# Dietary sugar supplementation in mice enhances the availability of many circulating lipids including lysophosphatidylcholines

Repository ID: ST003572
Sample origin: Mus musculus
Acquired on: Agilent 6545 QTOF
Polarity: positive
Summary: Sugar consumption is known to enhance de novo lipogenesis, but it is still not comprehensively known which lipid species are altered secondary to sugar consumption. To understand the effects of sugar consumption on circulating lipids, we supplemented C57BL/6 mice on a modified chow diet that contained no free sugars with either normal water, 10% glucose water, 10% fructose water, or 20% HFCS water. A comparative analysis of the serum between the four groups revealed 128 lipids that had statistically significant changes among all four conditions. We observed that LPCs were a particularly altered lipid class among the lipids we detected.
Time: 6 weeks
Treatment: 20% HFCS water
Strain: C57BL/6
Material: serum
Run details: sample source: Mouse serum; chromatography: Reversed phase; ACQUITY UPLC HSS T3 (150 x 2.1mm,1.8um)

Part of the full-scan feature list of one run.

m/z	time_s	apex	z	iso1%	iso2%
384.8	76	3.7e3	1	12	-
485.4	77	6.5e3	1	25	6
990.4	77	7.2e3	1	37	13
973.3	77	6.7e3	1	34	13
1149.3	77	4.7e3	1	44	18
361.3	77	3.6e3	1	29	-
162.1	78	7.7e3	-	-	-
204.1	79	9.7e4	1	4	2
184.1	79	1.5e4	1	13	-
166.1	79	3.7e3	-	-	-
202.2	79	3.4e3	-	-	-
258.1	79	2.9e5	1	7	1
160.1	79	6.2e4	1	2	-
159.1	79	5.1e3	-	-	-
154.1	80	3.4e3	-	-	-
162.1	80	7.8e4	1	7	1
192.2	80	8.8e3	1	14	-
316.2	80	4.9e3	-	-	-
248.2	80	3.5e3	-	-	-
204.1	81	2.5e5	1	8	1
202.2	81	9.1e3	-	-	-
476.3	81	4.4e3	-	-	-
194.1	81	3.1e3	-	-	-
174.1	81	3.6e3	1	15	25
166.1	82	8.3e3	1	15	12
180.1	82	2.9e3	-	-	-
319.1	82	2.8e3	1	17	-
432.3	82	1.2e4	1	18	4
388.3	82	9.2e3	-	-	-
344.2	82	5.1e3	-	-	-
652.4	82	3.8e3	1	37	8
280.1	83	2.5e4	1	8	-
608.4	83	5.8e3	-	-	-
221.0	83	4.6e3	1	9	17
257.1	83	7.1e3	1	15	6
349.2	84	1.9e4	-	-	-
520.3	84	1.1e4	1	24	5
564.4	84	8.2e3	1	27	-
569.3	84	4.1e3	1	24	-
476.3	85	1.4e4	1	20	4
481.3	85	9.6e3	1	19	6
525.3	85	5.9e3	1	22	8
613.3	85	3.0e3	1	28	-
393.2	85	2.1e4	1	16	3
437.2	85	1.4e4	1	16	4
415.3	85	3.4e3	1	27	-
349.2	86	2.9e4	1	13	2
432.3	86	1.7e4	1	19	4
235.2	86	2.9e3	-	-	-
388.3	86	2.0e4	1	15	4
371.2	86	7.3e3	-	-	-
305.2	87	3.6e4	1	11	2
261.1	87	3.0e4	1	10	2
316.2	87	1.9e4	1	17	5
283.2	87	1.9e4	1	14	3
344.2	87	1.7e4	1	14	3
327.2	87	1.5e4	1	16	5
217.1	87	2.0e4	1	8	-
365.2	87	5.9e3	1	14	10
300.2	87	4.2e3	1	17	-
409.2	87	4.1e3	1	20	13
239.1	88	1.0e4	1	13	-
321.1	88	4.9e3	1	16	10
195.1	88	3.4e3	1	13	-
277.1	88	3.8e3	-	-	-
599.4	92	2.2e4	1	26	6
526.4	93	8.3e3	1	19	-
526.9	93	5.2e3	1	10	-
882.6	93	3.4e3	1	44	16
441.8	94	6.7e3	1	16	-
165.1	94	3.9e3	-	-	-
442.3	94	3.8e3	1	13	-
278.2	95	2.8e3	-	-	-
215.1	95	2.7e3	-	-	-
192.1	95	3.9e3	1	10	20
166.1	96	3.2e3	-	-	-
430.2	96	7.1e3	1	23	-
192.1	102	1.1e4	-	-	-
278.2	102	8.5e3	1	23	-
309.2	103	3.6e3	1	27	-
331.2	103	3.3e3	1	20	-
226.2	104	6.5e3	1	18	-
226.2	106	6.6e3	1	18	-
384.3	108	3.8e3	1	27	-
451.2	108	3.0e3	1	20	-
389.3	108	2.7e3	-	-	-
171.2	109	4.8e3	-	-	-
367.3	109	3.5e3	-	-	-
583.4	109	2.8e3	1	48	-
261.1	113	8.1e3	1	16	-
228.2	113	5.7e3	-	-	-
163.1	114	6.4e3	1	16	9
474.3	115	1.0e5	-	-	-
442.3	115	5.6e3	1	22	-
489.3	115	3.8e3	-	-	-
409.2	117	2.5e4	1	23	3
431.2	117	2.8e4	1	23	4
281.1	117	1.9e4	1	15	-
369.2	117	1.4e4	-	-	-
460.3	117	5.8e3	-	-	-
387.2	118	1.2e6	1	24	3
404.2	118	2.0e5	1	19	3
474.3	118	1.4e5	1	23	3
425.1	118	1.7e4	1	21	9
267.1	118	1.3e5	1	12	1
790.4	118	3.2e4	1	42	10
488.3	118	1.8e4	1	28	6
249.1	118	5.1e3	-	-	-
795.3	118	4.0e3	1	48	15
503.3	118	3.3e3	1	33	-
370.2	119	3.1e3	1	22	-
460.3	119	6.1e3	1	28	6
557.4	120	3.1e3	-	-	-
513.3	120	3.7e3	1	29	-
491.3	122	4.6e3	1	21	-
469.3	124	4.2e3	1	18	-
920.6	124	4.1e3	1	52	16
535.3	124	3.8e3	1	21	-
876.5	124	6.7e3	1	43	15
513.3	124	4.1e3	-	-	-
500.4	125	3.9e3	1	29	-
832.5	126	9.4e3	1	44	12
447.3	126	3.0e3	1	17	-
788.5	127	1.2e4	1	42	11
274.3	128	3.4e3	1	16	-
744.5	129	1.4e4	1	36	10
700.4	131	1.3e4	1	38	9
177.0	132	8.6e3	-	-	-
656.4	133	1.1e4	1	33	10
172.2	133	6.4e3	1	15	-
612.4	135	8.9e3	1	34	7
568.3	137	6.0e3	1	33	-
240.2	137	3.0e3	1	21	-
343.3	138	6.1e3	1	19	-
524.3	139	3.9e3	1	35	-
226.3	143	3.0e3	-	-	-
267.1	145	3.0e3	-	-	-
488.3	147	4.1e3	1	30	-
387.2	148	1.1e4	1	20	-
474.3	149	6.1e3	1	28	8
237.1	149	4.7e3	1	8	-
473.4	155	2.9e3	1	27	-
487.4	155	4.3e3	1	35	9
370.3	156	3.0e3	-	-	-
304.3	158	3.9e3	1	29	-
230.2	162	2.8e3	-	-	-
456.3	168	3.4e3	1	28	-
369.2	168	5.0e3	1	24	-
327.1	170	4.7e3	1	25	-
631.4	178	3.4e3	1	32	-
609.9	178	3.2e3	1	18	-
609.4	180	4.7e3	1	29	-
565.4	181	6.1e3	-	-	-
587.9	181	3.8e3	1	14	-
515.4	181	3.2e3	1	34	-
587.4	182	5.6e3	-	-	-
487.4	183	4.2e3	1	30	-
1068.6	183	3.1e3	-	-	-
501.4	183	7.0e3	-	-	-
565.9	183	4.5e3	-	-	-
542.3	185	5.8e4	1	31	6
543.8	185	4.7e3	1	14	-
1024.6	186	5.3e3	-	-	-
521.3	187	7.4e3	-	-	-
521.8	187	4.6e3	1	12	-
981.6	188	4.7e3	-	-	-
1025.6	188	3.0e3	1	37	10
499.8	189	3.6e3	-	-	-
980.6	190	7.7e3	-	-	-
499.3	192	6.7e3	1	23	-
477.3	192	4.8e3	-	-	-
159.0	192	3.6e3	-	-	-
936.6	193	1.2e4	1	49	14
893.5	195	8.0e3	1	28	-
352.9	195	3.0e3	-	-	-
892.5	197	1.8e4	-	-	-
468.3	197	5.1e3	-	-	-
518.3	197	1.0e4	1	26	6
848.5	198	2.0e4	1	44	12
494.3	199	8.4e3	-	-	-
804.5	201	2.2e4	1	40	10
792.6	207	3.0e3	1	39	13
568.3	207	9.8e4	1	27	5
760.5	207	1.9e4	1	39	10
748.5	209	5.0e3	1	42	10
716.4	210	1.7e4	1	37	10
704.5	211	6.7e3	1	39	10
672.4	212	1.2e4	1	39	10
494.3	214	7.1e4	1	22	-
660.5	215	7.1e3	-	-	-
616.5	216	7.5e3	1	32	-
501.4	217	5.3e3	-	-	-
515.4	217	5.6e3	1	33	10
314.3	217	3.2e3	-	-	-
628.4	218	8.4e3	1	38	8
544.3	218	7.7e4	1	25	4
616.5	218	8.6e3	-	-	-
568.3	219	5.9e5	-	-	-
568.3	220	6.0e5	1	32	5
590.3	220	3.2e3	1	36	-
